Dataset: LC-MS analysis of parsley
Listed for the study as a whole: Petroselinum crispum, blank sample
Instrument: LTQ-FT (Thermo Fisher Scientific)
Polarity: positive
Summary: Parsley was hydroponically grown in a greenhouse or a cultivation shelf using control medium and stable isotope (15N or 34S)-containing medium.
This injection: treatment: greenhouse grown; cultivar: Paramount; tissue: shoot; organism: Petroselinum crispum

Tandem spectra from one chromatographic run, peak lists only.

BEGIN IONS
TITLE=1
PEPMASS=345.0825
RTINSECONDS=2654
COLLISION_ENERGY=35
241.0765 100
END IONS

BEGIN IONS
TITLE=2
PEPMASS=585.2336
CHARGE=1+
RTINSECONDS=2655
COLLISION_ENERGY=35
527.4260 4
567.2576 100
END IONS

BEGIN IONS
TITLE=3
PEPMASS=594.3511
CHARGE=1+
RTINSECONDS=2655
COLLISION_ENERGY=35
190.9846 8
235.0127 7
279.1138 7
323.0534 5
367.0735 4
499.0153 8
541.0980 100
END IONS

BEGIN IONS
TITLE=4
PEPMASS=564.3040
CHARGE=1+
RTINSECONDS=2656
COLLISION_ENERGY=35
511.0049 100
512.0116 7
528.8094 7
546.2526 5
END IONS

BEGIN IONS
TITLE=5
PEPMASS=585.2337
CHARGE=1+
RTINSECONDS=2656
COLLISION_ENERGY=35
527.2994 4
567.2930 100
END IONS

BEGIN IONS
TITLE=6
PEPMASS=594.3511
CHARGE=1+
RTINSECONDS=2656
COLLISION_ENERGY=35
234.8964 5
235.9795 5
278.9456 4
542.1051 100
END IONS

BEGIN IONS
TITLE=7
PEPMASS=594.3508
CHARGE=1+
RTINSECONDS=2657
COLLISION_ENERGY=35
191.0019 7
234.9698 8
278.9215 6
323.0399 5
499.1333 6
541.0575 100
END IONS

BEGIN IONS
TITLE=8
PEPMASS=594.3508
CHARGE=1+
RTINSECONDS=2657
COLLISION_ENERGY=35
279.0169 4
499.9514 5
542.0357 100
END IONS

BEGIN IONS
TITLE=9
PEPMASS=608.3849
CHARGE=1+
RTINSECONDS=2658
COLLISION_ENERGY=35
517.1651 24
591.1487 100
END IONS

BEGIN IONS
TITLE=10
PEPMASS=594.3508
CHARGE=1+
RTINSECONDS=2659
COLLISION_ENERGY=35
190.9695 5
235.0038 5
280.0103 4
500.0579 9
541.4783 17
542.0949 100
END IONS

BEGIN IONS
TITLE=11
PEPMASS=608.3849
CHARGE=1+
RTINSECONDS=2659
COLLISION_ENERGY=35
517.2822 23
591.1623 100
END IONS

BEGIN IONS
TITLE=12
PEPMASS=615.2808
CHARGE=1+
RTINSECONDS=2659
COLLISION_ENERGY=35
439.2430 10
571.2859 6
597.2405 100
END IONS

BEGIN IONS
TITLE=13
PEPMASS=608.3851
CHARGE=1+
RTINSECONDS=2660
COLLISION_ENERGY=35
517.2420 23
591.1468 100
END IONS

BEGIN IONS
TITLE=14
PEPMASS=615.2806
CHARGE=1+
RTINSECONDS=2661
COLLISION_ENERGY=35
597.3763 100
END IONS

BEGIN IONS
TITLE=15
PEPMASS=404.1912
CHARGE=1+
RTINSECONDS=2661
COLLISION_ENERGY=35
153.8551 8
192.1398 17
222.0520 13
238.1875 9
283.1133 9
303.9588 12
308.1413 11
314.9322 18
318.1510 28
327.2463 25
330.2666 35
332.0474 15
341.3504 38
343.9698 18
345.0620 23
356.1828 24
358.3862 19
360.3561 28
361.3916 20
372.1709 7
376.1582 28
377.2520 34
386.3569 100
387.2720 29
389.3390 25
390.2147 22
395.3763 18
401.9853 13
END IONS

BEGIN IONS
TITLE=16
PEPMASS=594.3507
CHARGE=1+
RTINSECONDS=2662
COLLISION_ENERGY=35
191.0189 4
281.0459 6
501.0376 8
541.1205 6
542.5475 21
543.1502 100
END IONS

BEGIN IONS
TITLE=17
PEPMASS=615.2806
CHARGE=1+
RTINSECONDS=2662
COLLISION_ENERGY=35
439.2685 6
597.2980 100
598.3106 4
END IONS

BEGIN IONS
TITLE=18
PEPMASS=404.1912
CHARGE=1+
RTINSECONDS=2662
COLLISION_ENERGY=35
130.0701 6
151.9715 9
193.0119 4
207.8761 7
272.1819 4
282.8978 10
302.0859 4
314.2583 7
316.8107 24
324.9133 21
328.3011 5
341.2015 8
344.3052 22
345.1340 8
354.2315 6
358.1520 15
360.2402 8
363.9398 13
368.3744 7
372.3867 9
374.1477 5
376.2607 15
377.2727 9
385.1392 12
386.3592 100
387.2938 15
388.0142 8
390.2356 9
END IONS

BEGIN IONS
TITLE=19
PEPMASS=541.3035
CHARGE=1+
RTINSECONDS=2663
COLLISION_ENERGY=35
361.3356 5
481.4076 18
497.3631 13
499.1098 17
523.2471 100
524.2092 5
END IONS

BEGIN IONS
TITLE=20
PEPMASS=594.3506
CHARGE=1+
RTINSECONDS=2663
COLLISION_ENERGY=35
501.2177 4
543.0648 100
END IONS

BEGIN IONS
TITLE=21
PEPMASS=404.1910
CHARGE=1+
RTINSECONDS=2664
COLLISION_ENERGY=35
118.1450 18
121.0210 16
193.9972 17
207.0240 65
219.0599 27
239.0959 20
240.1768 25
243.1631 24
244.1291 29
263.2301 25
265.2281 32
280.1965 12
310.9351 24
314.2297 25
317.1840 40
326.2870 46
329.2911 23
330.0106 27
344.3772 18
347.3022 52
348.1198 92
360.4050 27
368.9018 37
376.0147 70
386.0787 69
387.2848 100
388.0334 23
389.1346 62
END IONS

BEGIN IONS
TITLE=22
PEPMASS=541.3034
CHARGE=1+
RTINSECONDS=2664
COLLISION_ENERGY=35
379.3245 5
393.1962 7
481.3630 16
483.3483 5
497.2305 5
499.2809 19
523.2886 100
524.2902 18
END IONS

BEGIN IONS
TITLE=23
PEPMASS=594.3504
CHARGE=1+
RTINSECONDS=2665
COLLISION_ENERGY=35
501.1265 7
543.0354 100
END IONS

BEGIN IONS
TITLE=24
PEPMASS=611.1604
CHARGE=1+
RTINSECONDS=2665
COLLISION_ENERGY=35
287.1497 9
302.0179 6
317.1498 100
328.6570 4
479.0824 31
519.1126 17
593.2962 91
END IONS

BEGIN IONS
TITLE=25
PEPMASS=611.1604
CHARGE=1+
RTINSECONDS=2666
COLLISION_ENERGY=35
287.2149 4
317.0938 100
449.1286 6
479.0766 22
519.1764 10
593.2646 70
END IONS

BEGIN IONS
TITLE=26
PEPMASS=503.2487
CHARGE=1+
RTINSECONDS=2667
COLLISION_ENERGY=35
160.9051 18
311.1593 33
321.1990 25
323.2043 91
327.1833 26
331.2049 11
341.0768 99
349.2295 11
351.1547 13
353.0405 27
371.2964 12
374.2291 13
382.3304 12
413.3027 10
417.3781 23
423.3577 13
437.4880 14
443.3001 16
453.3526 18
457.0502 13
459.1205 100
466.9587 17
468.2536 70
473.2194 19
475.5662 13
485.2980 80
485.9290 14
486.5516 15
END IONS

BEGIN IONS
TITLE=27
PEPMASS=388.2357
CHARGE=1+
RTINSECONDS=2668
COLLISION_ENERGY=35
198.0235 5
233.1047 13
251.9753 17
278.2084 9
286.0679 7
287.1845 8
301.1543 12
311.1694 9
315.3483 12
317.1458 6
339.2280 8
341.1948 33
344.7969 9
352.1177 32
353.0968 100
360.2848 8
364.4031 5
369.7485 10
371.3637 60
373.1270 54
374.1444 7
END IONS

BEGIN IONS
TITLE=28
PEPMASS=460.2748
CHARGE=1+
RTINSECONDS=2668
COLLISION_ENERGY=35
147.0227 6
190.9405 6
234.9997 9
279.0289 8
323.0948 8
397.1562 11
443.1748 100
END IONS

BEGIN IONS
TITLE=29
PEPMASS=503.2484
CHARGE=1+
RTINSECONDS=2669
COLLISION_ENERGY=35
173.0111 8
187.1763 9
209.0519 14
255.0878 12
265.0008 9
270.8189 8
305.0373 17
309.3167 27
311.2697 35
323.1838 74
328.2027 7
328.8662 10
341.2166 65
354.9250 10
370.6902 21
374.1261 10
422.3243 7
428.2156 8
439.0544 8
444.4364 8
459.4288 69
467.1387 11
468.3520 87
472.0905 16
485.2162 100
486.0441 35
489.1148 13
494.3273 18
END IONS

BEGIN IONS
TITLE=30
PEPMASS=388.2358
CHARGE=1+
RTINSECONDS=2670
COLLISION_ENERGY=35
352.9430 100
END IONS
